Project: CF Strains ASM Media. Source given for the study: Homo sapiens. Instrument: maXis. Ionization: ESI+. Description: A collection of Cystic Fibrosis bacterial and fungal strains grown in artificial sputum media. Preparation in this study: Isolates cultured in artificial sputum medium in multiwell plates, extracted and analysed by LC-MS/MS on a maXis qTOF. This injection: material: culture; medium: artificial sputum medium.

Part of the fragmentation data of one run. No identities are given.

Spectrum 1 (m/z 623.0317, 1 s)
111.9169 16
248.9769 18
289.9472 17
329.9547 16
331.9546 18
336.9539 19
349.9688 18
351.9608 41
393.9726 24
413.9774 20
415.9723 16
455.9874 23
476.0029 18
477.9913 73
478.9772 18
540.0073 68
558.0140 61
623.0292 100

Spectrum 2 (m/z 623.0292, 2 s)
103.0046 17
289.9442 22
292.9148 17
331.9518 22
373.9669 17
393.9717 37
395.9640 19
413.9753 35
414.9610 18
415.9715 21
455.9878 38
477.9903 56
479.0009 29
540.0056 95
541.0140 34
558.0192 64
559.0156 22
623.0332 100

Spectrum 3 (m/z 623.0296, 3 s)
105.9907 18
266.9489 16
289.9475 21
291.9378 17
331.9531 23
351.9576 28
395.9688 20
413.9744 34
415.9736 39
455.9894 17
457.9857 17
475.9905 24
477.9892 75
478.9766 35
479.0129 22
540.0051 68
558.0222 71
623.0317 100

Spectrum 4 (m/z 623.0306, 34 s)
237.0139 17
287.9456 25
329.9564 16
330.9999 15
331.9626 15
351.9590 22
353.9519 16
393.9670 40
413.9830 15
415.9728 32
455.9909 23
457.9864 17
475.9965 32
477.9850 46
540.0060 83
558.0150 34
615.5928 15
623.0308 100

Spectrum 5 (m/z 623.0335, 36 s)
126.0256 14
136.0658 18
248.9832 13
262.0158 12
289.9410 15
393.9694 13
413.9767 24
415.9770 28
455.9854 27
475.9920 17
477.9858 27
478.9841 14
498.9640 14
540.0060 65
541.0098 21
558.0132 29
620.7823 12
623.0319 100

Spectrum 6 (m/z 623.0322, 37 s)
190.9734 16
226.9775 15
287.9460 20
291.9426 18
314.9572 19
331.9567 18
336.8844 17
395.9680 18
413.9778 18
415.9760 40
416.9635 20
455.9918 42
475.9939 23
477.9938 40
478.9927 18
540.0068 66
558.0123 30
623.0291 100

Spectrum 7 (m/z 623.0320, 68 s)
103.9895 11
123.0334 15
258.8562 11
269.9316 11
287.9474 12
372.9516 11
393.9730 12
395.9692 11
415.9688 21
455.9922 19
476.0042 16
477.9887 44
478.9830 14
540.0064 100
541.0156 24
558.0192 33
558.0883 11
623.0301 84

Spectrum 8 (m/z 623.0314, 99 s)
204.9981 15
288.9949 16
292.9200 15
329.9526 25
331.9502 21
349.9586 22
351.9608 22
393.9760 21
413.9816 16
415.9722 16
475.9921 30
477.9886 49
540.0060 67
540.1050 19
541.0067 15
558.0147 50
602.0113 21
623.0276 100

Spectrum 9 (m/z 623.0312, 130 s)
162.9675 12
287.9509 17
289.9490 13
311.9449 20
329.9565 19
331.9602 13
351.9598 17
353.9611 14
393.9750 16
414.0329 15
415.9711 21
455.9875 14
475.9900 12
477.9868 28
540.0031 98
541.0151 25
558.0232 25
623.0297 100

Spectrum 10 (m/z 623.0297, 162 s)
149.9489 18
196.0809 18
213.9655 22
248.9769 21
289.9340 21
306.8295 19
323.2557 19
331.9500 25
391.9815 17
415.3281 16
422.1169 23
455.9879 23
475.9878 16
476.0591 19
477.9872 44
539.4081 16
540.0078 80
623.0294 100

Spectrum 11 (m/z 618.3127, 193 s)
155.1266 35
186.9596 63
189.0911 35
203.1214 37
215.1070 40
227.1029 65
249.1605 39
260.1242 37
316.1158 34
342.1685 51
394.0287 47
404.8625 39
475.9949 47
476.4891 37
477.9944 51
540.0123 100
558.0102 65
602.0416 38

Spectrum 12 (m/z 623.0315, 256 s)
86.0990 15
125.9944 14
207.9489 15
247.9368 14
313.2805 14
344.1291 14
352.9464 16
393.9739 19
415.9731 20
455.3371 13
455.9890 23
475.9932 16
477.9982 44
478.9835 14
540.0037 100
558.0131 18
620.7528 13
623.0278 91

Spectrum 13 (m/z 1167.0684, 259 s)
99.0804 11
246.0654 100
247.0648 22
292.0364 8
342.1664 8
372.7172 10
416.7717 7
645.9902 9
774.7991 7
842.5327 8
884.9904 11
888.0917 7
943.9928 42
944.9818 12
947.2352 8
980.0000 11
1002.5996 7
1080.4933 8

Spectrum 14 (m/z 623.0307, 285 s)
121.0198 24
198.0960 26
247.9933 23
289.9359 33
297.2469 24
331.9514 34
352.9467 29
393.9712 33
398.9408 24
415.9609 54
424.8869 24
475.9980 36
477.9869 34
509.0276 25
540.0053 66
558.0211 36
559.0156 25
623.0330 100

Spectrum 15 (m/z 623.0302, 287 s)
125.9967 23
143.1205 20
247.0425 20
269.0351 25
270.0200 22
291.9280 20
299.0461 26
349.9617 35
371.9772 22
372.0386 24
372.9649 20
415.9756 25
477.9900 37
540.0052 61
540.4803 21
549.7532 21
558.0188 28
623.0319 100

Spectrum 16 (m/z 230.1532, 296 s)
68.8878 8
89.0463 16
92.0605 8
120.0441 9
127.0430 10
130.0642 12
131.0715 11
159.0693 100
160.0688 20
168.0822 12
172.0744 29
173.0810 23
177.0433 9
183.0659 16
184.0771 44
184.1110 9
185.0834 21
230.1542 23

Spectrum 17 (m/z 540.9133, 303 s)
153.0009 17
154.0016 8
154.0153 9
200.9569 13
209.0611 8
210.0674 45
274.0226 9
352.9460 25
353.9527 9
354.9464 54
379.0334 59
380.0365 30
381.0288 100
381.0762 11
382.0357 15
444.9255 10
538.9071 10
540.9143 28

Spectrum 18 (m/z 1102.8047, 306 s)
98.9163 13
480.9686 11
495.0024 11
497.3093 12
500.9554 10
501.9302 12
540.9007 17
543.2841 11
543.9268 13
558.0192 11
560.8989 30
562.8951 100
563.8914 16
564.8942 21
646.9302 11
876.6367 11
1015.0122 12
1100.1553 10

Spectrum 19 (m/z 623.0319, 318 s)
112.1169 18
201.9785 16
224.0255 16
228.1352 18
244.9286 18
247.9368 28
270.1839 18
271.9446 15
290.9200 16
393.9683 20
433.9737 15
456.9887 21
475.9937 30
477.9878 28
540.0046 48
541.0038 26
558.0171 35
623.0280 100

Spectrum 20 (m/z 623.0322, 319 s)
158.9753 14
232.9238 17
260.1401 17
269.0969 15
311.9556 13
331.9590 14
342.8470 14
354.9284 13
393.9609 18
457.9877 15
477.9882 24
494.0137 13
495.9891 21
540.0025 100
541.0148 20
558.0171 19
620.9285 16
623.0327 74

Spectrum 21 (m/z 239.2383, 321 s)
51.9044 14
116.0509 14
130.0656 12
132.0497 15
147.0132 12
156.0861 14
158.0659 23
159.0693 60
168.0799 38
170.0621 15
172.0780 53
176.0687 18
182.0952 13
183.0670 12
184.0758 100
185.0848 19
186.0932 25
198.0959 37

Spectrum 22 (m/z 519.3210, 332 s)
102.0967 13
112.0874 10
136.0612 13
156.1333 13
168.9183 10
180.0394 11
184.1353 15
186.0907 12
199.8398 15
230.1601 13
253.7737 11
260.0407 14
260.1650 100
261.1690 62
310.6857 13
315.1761 11
329.0174 12
392.0737 12

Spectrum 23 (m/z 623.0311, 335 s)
125.9887 15
204.9785 15
248.9801 14
295.0334 14
300.0016 14
308.7652 14
331.9541 16
351.0555 14
393.9646 23
455.9959 27
475.9927 22
477.9860 36
479.9681 15
540.0041 62
541.0139 34
558.0134 14
621.4155 100
623.0328 64

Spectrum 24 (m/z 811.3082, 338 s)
86.0934 2
135.1214 3
265.1818 3
387.1735 3
390.1827 4
409.1628 15
410.1646 3
425.1386 100
425.2115 4
426.0837 3
426.1381 36
427.1388 10
427.1800 3
428.1180 5
429.1337 4
429.2531 3
575.4902 3
737.9813 3

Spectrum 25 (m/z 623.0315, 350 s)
123.0091 18
183.8874 19
245.9378 31
248.9741 16
259.1314 16
274.9294 15
282.2789 19
289.9463 31
292.9274 17
310.9980 17
349.9655 22
393.9732 23
457.9828 16
476.0154 16
477.9803 60
540.0057 100
558.0130 57
623.0317 90

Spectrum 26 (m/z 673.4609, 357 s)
115.0808 7
131.0216 6
175.1284 6
233.1950 6
260.1755 5
276.1733 6
279.1876 8
317.2009 9
341.2092 81
341.2919 6
342.2077 22
343.2125 6
353.2043 6
356.1167 6
359.2183 100
360.2219 24
385.1994 8
542.2562 6

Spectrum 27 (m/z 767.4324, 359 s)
256.1768 10
260.1211 10
297.1270 11
328.1350 10
335.2199 10
337.2287 11
353.2007 13
356.4058 11
381.2704 9
415.1667 10
433.1705 11
451.1748 9
453.1892 100
453.2910 13
454.1915 45
456.2329 9
489.0767 10
631.4421 10

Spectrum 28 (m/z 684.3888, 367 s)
62.0433 2
181.1054 2
187.0738 2
224.0881 2
260.2365 2
261.1384 2
268.1699 10
270.1502 2
270.1856 100
271.1880 22
272.1491 2
272.1897 4
273.1941 2
350.1960 3
393.0942 2
437.1915 2
438.1916 5
470.2269 2

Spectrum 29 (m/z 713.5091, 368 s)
117.0907 5
166.0912 6
233.1769 5
282.2803 33
296.2129 5
297.2864 10
298.2932 6
299.1143 5
299.2622 5
299.3065 100
300.3091 28
301.3065 7
437.1963 9
438.1840 10
463.7278 5
475.0282 5
537.0385 6
621.1100 5

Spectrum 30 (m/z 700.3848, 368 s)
141.0190 3
201.0784 3
282.8567 3
284.1620 3
286.1802 100
286.2770 3
287.1819 23
288.1878 4
289.1936 3
319.0101 3
380.0216 3
426.2402 3
434.9850 3
437.1921 16
438.1979 5
505.0575 3
577.0849 4
614.9772 3

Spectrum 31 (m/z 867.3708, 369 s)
151.0074 7
238.9922 6
247.0301 7
345.9941 7
360.2402 6
362.1215 6
362.1593 7
437.1978 20
452.8426 7
453.1678 100
454.1698 25
455.1644 19
456.1680 10
471.1758 7
644.0169 6
678.3316 7
727.0502 6
742.4658 6

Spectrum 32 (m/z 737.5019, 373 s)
184.0747 11
233.1777 11
258.2874 11
320.1757 11
323.3039 29
352.2040 11
383.3187 10
434.3551 10
437.1925 100
438.1968 34
439.2074 21
462.7181 9
470.9601 11
563.5050 9
586.3091 10
673.1436 10
681.3740 10
737.5034 58

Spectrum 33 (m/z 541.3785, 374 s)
93.0704 1
184.0769 3
185.0810 2
186.0941 1
270.1862 100
271.1891 25
272.2009 74
273.2035 13
274.2076 2

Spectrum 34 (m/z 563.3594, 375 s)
172.0721 11
197.0343 11
231.1446 13
251.9943 18
272.2017 10
274.2312 11
288.1939 11
288.2209 12
292.1676 100
293.1403 11
294.1812 69
295.1801 19
311.1348 11
311.1839 11
312.1981 10
421.2155 14
453.2657 11
473.1109 10

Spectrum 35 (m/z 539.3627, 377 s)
60.9009 1
66.9335 1
143.0636 2
184.0767 2
185.0816 2
186.0937 3
232.7583 2
252.9989 2
256.0242 2
258.1405 2
268.8625 2
270.1860 100
271.1903 19
272.0695 2
272.2008 85
272.2498 3
273.2027 8
501.2720 2

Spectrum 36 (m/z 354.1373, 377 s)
132.0476 13
146.0605 84
148.8219 13
162.0606 12
174.0549 100
174.0841 17
175.0606 19
187.0658 18
188.0158 13
188.0717 12
191.0597 99
192.0627 28
202.0832 16
204.0645 15
207.0672 17
207.1098 12
218.0824 17
253.1475 13

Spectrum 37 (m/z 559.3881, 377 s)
79.0559 7
168.9935 6
172.0854 6
182.8404 5
184.0817 7
197.9730 7
207.1044 6
213.0394 5
270.1862 68
271.1862 13
272.1998 96
273.2049 17
273.2479 6
285.2085 6
288.1953 100
289.1989 26
294.1877 6
544.4623 7

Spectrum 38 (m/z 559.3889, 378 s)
110.1513 8
211.0938 8
262.8886 8
263.2113 8
270.1853 36
270.2263 8
271.1903 13
272.1996 100
272.2463 9
273.2006 35
274.2118 8
277.1784 10
284.7954 11
288.1949 85
289.1979 21
290.2016 9
292.1656 9
305.0565 8

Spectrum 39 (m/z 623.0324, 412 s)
125.9870 14
141.0754 15
159.0704 14
195.0079 16
205.9299 14
291.3539 14
310.3102 21
325.3189 26
327.3354 90
328.3421 23
393.9687 41
415.9666 32
477.9884 23
524.2688 19
540.0015 64
541.0065 18
558.0198 39
623.0294 100

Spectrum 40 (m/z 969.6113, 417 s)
111.1214 5
171.1397 5
325.3249 4
359.2686 5
360.2796 4
361.2818 4
381.2545 4
386.8641 5
429.1750 4
481.3131 8
496.2105 5
653.8196 4
673.3772 100
673.4444 4
674.3819 27
675.3857 12
695.3608 7
695.4147 5

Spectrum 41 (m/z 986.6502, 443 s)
216.0628 8
247.7271 4
310.3163 4
311.3204 5
336.4179 4
341.3047 35
342.3086 10
379.1577 4
384.2140 4
389.3235 4
421.2748 5
422.2800 5
464.3099 20
465.3179 5
482.3237 100
483.3284 37
484.3318 4
527.3187 5

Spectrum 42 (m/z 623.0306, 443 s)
118.0864 30
119.0944 23
125.9922 24
133.0682 24
149.1007 27
153.1267 32
177.1149 25
261.1244 28
292.9223 35
326.2503 55
331.0037 39
393.9726 35
413.9713 30
427.3528 26
477.9886 42
540.0043 100
558.0284 32
619.4443 26

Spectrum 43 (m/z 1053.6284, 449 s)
240.9752 6
319.2407 8
359.2785 6
380.1725 8
380.1996 7
381.1693 6
400.7850 6
487.2787 6
546.3494 10
547.2902 6
547.4763 6
549.1659 11
549.3021 100
550.3051 44
551.3013 16
551.3431 10
552.2260 7
701.1548 6

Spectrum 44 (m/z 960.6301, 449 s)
171.1372 8
245.9720 6
304.7164 7
342.2107 6
450.3795 7
455.2975 100
456.3019 23
457.3163 10
527.3208 25
527.4398 6
528.3260 15
528.3761 7
529.3271 10
665.8499 7
666.1730 11
667.1915 7
799.2185 6
959.0862 6

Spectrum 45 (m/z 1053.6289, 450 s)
270.0107 7
379.1771 9
380.1817 7
491.7792 7
523.9985 6
527.3190 7
546.3517 7
546.4858 6
548.2856 6
549.3007 100
549.4023 7
550.3063 52
551.3035 15
552.3193 7
654.7043 6
713.1220 6
801.1188 6
1011.5637 6

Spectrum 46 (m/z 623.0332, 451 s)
118.0834 26
242.2853 26
274.9293 27
307.9799 28
309.9750 33
319.2248 93
320.2296 44
327.3107 30
394.0878 26
455.9855 27
475.9962 37
477.9854 54
487.2801 31
495.9890 28
507.5977 28
540.0106 79
565.1985 29
623.0325 100

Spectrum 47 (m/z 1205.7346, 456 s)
171.1526 10
199.1703 10
323.2556 11
359.2707 11
387.3723 10
388.4019 14
504.3688 11
527.3164 80
528.3172 15
529.3080 11
530.3284 10
629.2800 11
695.7377 10
701.4076 100
701.5435 16
702.4091 38
828.4265 10
899.2748 9

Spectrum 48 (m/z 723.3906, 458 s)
184.0725 68
191.0862 16
208.0321 14
222.8934 16
292.1487 15
359.1880 15
399.2940 16
419.1900 19
425.2801 16
525.2318 100
526.2346 18
527.2354 14
549.2916 14
553.2534 28
578.5254 24
580.5247 17
624.0309 16
723.3927 24

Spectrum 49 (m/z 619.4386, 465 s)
97.1018 28
120.0028 28
263.2366 25
265.2724 25
321.2408 55
341.3063 24
393.9674 26
415.9684 31
455.9922 62
468.8952 28
477.9899 38
523.3510 42
540.0058 66
550.2093 24
559.0430 24
598.4419 25
617.2855 35
619.4385 100

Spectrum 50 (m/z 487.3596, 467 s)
124.1205 12
185.1294 13
209.1575 11
230.1241 10
239.0996 6
276.2064 6
283.1508 10
287.0139 10
317.2903 11
318.1194 10
345.1957 6
347.2226 9
371.4406 9
372.1689 10
431.2904 6
432.2570 9
484.8873 7
487.3637 100

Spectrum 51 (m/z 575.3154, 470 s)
104.9920 10
120.0791 6
129.0540 8
132.9627 6
215.7693 7
233.1115 32
255.1182 7
277.9401 7
284.2622 7
305.1641 7
372.2224 7
379.1697 100
380.1737 28
382.1827 8
469.2055 7
485.2723 7
508.9017 7
575.3140 16

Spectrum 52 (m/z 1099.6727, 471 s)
189.0740 5
189.1511 4
190.0787 4
385.2883 11
386.3013 5
473.1190 6
480.3759 6
524.4627 4
550.2935 4
553.3332 19
554.3357 14
555.3297 4
568.3359 5
569.3290 100
570.3345 50
571.3321 8
575.3148 17
636.2710 5

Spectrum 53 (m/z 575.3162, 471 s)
85.1003 5
104.9925 8
149.0196 15
175.9712 7
215.1051 11
224.0343 5
233.1134 13
265.2110 7
289.2035 4
321.2454 8
340.2350 5
366.2788 5
379.1701 100
379.2527 6
380.1737 19
381.1715 5
571.3444 5
575.3168 8

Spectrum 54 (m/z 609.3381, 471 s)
119.0900 9
135.0013 10
145.0915 9
165.1266 12
184.0704 9
189.0910 11
202.1112 8
258.8624 8
265.2531 7
370.3493 7
371.1569 8
379.1710 15
381.2118 11
557.1837 10
565.2598 9
582.8484 9
607.3217 9
609.3363 100

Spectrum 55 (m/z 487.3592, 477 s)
129.0541 12
132.9834 10
136.0613 13
163.9945 10
184.0788 11
209.1319 14
226.1549 11
230.0940 11
277.1024 9
288.1870 10
338.2654 13
339.2166 8
352.2411 8
379.1384 9
423.2821 9
469.3004 13
481.2610 9
487.3619 100

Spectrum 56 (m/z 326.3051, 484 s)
68.9338 34
91.0524 39
93.0722 41
94.0779 42
111.1172 37
121.0984 37
146.0580 37
149.1298 31
151.0195 35
159.0671 68
172.0754 60
184.0767 100
185.0781 57
186.1069 32
197.0675 29
214.1226 41
242.1614 40
309.2543 35

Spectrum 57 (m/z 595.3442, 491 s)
83.0824 14
87.0459 16
136.1261 14
140.9008 16
146.1469 13
211.0577 21
211.1279 58
245.0871 14
265.2595 15
309.3277 13
314.3367 15
399.1991 62
399.2437 15
400.1977 17
407.2741 30
408.2793 33
561.8902 14
595.3447 100

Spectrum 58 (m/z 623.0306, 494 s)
105.9876 24
270.1056 28
289.9546 21
291.9381 24
311.9451 22
331.9525 22
334.7320 22
354.9474 30
393.9708 23
413.9685 23
415.9691 39
540.0043 100
541.0079 23
549.2731 28
558.0101 60
620.3520 23
620.4163 22
623.0337 61

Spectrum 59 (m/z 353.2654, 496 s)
99.0684 19
120.0549 40
135.1189 21
158.0616 16
159.0668 98
159.1305 22
172.0759 100
173.0830 46
175.0624 19
175.1413 19
184.0812 21
186.0922 20
200.1038 18
205.0749 25
214.1232 18
228.2189 16
252.2020 16
270.1802 17

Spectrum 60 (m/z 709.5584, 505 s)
129.0565 10
149.0766 6
168.9832 6
239.2382 7
293.1216 10
353.2671 100
353.3198 8
354.2715 23
356.1659 7
358.3000 6
378.2972 6
378.3371 12
379.2805 85
379.3359 9
380.2892 27
381.2908 6
383.1904 6
467.2749 6

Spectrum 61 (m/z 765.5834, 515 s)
101.0729 4
125.0012 4
133.1049 3
184.0742 29
185.0708 3
203.1355 3
211.1312 5
239.1579 5
252.0508 4
376.2755 3
379.2831 5
405.3343 3
409.2920 100
409.3623 3
410.1711 5
410.2947 30
411.2994 7
413.2709 3

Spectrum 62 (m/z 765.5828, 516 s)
86.0976 6
184.0167 4
184.0723 17
185.0815 7
187.0791 5
211.1314 7
233.1130 5
325.2102 4
336.1646 5
379.2769 8
409.2932 100
410.2965 17
411.3033 5
440.2325 5
485.2899 5
578.5322 5
603.5201 4
627.5375 6

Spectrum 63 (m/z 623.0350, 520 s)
125.0011 21
151.0413 24
184.0779 43
206.8951 24
252.2673 28
264.2682 45
311.9565 22
331.9587 31
353.9551 22
393.9778 24
413.9710 38
475.9418 25
477.9848 31
540.0033 65
558.0062 31
601.3385 21
621.4853 27
623.0266 100

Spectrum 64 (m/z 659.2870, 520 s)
101.0230 7
136.0566 8
184.0721 8
217.2141 9
226.1100 8
301.1493 6
305.2162 6
307.2546 8
391.1651 7
393.0860 6
394.0877 6
439.2778 9
451.1052 7
527.1749 8
551.3293 10
583.2673 8
638.3436 6
659.2864 100

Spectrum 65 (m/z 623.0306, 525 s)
115.0552 27
173.0250 28
257.1574 22
259.7587 23
264.2667 27
264.2924 30
267.9308 27
292.9237 27
353.9442 27
455.9873 66
457.9834 29
475.9813 25
477.9866 23
524.9681 23
540.0022 100
558.0211 23
620.4767 42
621.3018 34

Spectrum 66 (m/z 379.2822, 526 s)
59.9166 24
79.0539 23
80.0539 32
107.0831 21
124.9954 21
159.0700 100
162.0527 28
172.0748 68
184.0695 38
185.0102 22
186.0917 78
200.1077 22
256.1775 25
264.2664 24
269.0967 25
270.1869 23
368.8701 22
377.3750 25

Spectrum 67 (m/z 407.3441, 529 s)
82.0673 12
87.0979 11
90.8970 11
108.0439 10
120.0800 9
121.0866 17
154.9979 9
163.0133 10
182.0841 11
183.0856 9
184.0735 20
200.9740 10
222.2113 9
232.1095 10
264.2700 17
290.2795 10
389.4451 12
407.3417 100

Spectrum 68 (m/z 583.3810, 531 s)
94.0799 7
169.0484 12
177.1282 8
184.0195 7
184.0716 11
239.1633 25
252.2701 12
264.2700 13
283.1675 7
283.2642 17
302.1783 7
357.1967 7
385.2200 35
397.3611 8
437.3260 32
438.3236 13
439.3254 9
583.3823 100

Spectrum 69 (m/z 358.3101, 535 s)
79.0558 13
80.9493 10
105.0707 100
106.0735 22
124.1095 12
147.1050 11
159.0660 30
168.1314 11
172.0787 32
173.0826 15
174.0857 14
186.0935 12
188.0865 10
211.1459 13
215.1362 12
259.7364 10
302.2404 10
356.2945 87

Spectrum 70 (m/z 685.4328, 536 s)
184.0732 27
210.1070 9
230.1419 11
236.1607 16
265.2756 10
288.2035 9
301.2076 9
405.2300 9
460.3812 11
496.2738 9
581.8018 9
597.9313 9
599.9355 10
609.3876 10
646.6163 9
683.4083 9
683.4655 9
685.4354 100

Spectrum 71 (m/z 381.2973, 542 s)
97.0685 36
131.0078 44
132.9993 48
140.9945 37
142.1257 34
159.0930 40
167.0427 40
171.0316 53
172.0782 100
173.0824 58
185.0108 77
197.0619 33
199.0285 34
200.9928 36
211.0272 33
256.2146 37
284.1146 40
298.2155 33

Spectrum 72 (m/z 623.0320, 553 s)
97.1019 19
119.0879 16
170.1168 19
220.1096 16
260.9167 17
264.2704 49
282.2799 18
282.9268 20
297.2229 19
352.9541 21
381.3001 26
413.9753 17
455.9865 26
476.0110 16
477.9873 17
540.0072 100
602.0124 17
623.0379 54

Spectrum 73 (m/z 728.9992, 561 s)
117.0912 41
145.9882 11
157.1234 11
175.1343 21
184.0728 100
186.1250 11
215.1446 12
239.2376 12
247.1171 12
260.1667 16
273.1914 12
291.2283 11
419.2505 11
588.4276 11
591.5301 47
592.5389 20
685.4355 33
686.4335 40

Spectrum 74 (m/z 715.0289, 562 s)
99.0785 9
117.0911 20
157.1030 9
175.1100 12
175.1303 16
184.0723 100
186.1267 20
215.1438 11
233.1749 25
292.2166 9
339.3007 10
429.2918 10
564.7119 10
575.4949 15
577.5192 63
578.5270 14
670.9221 9
679.1804 9
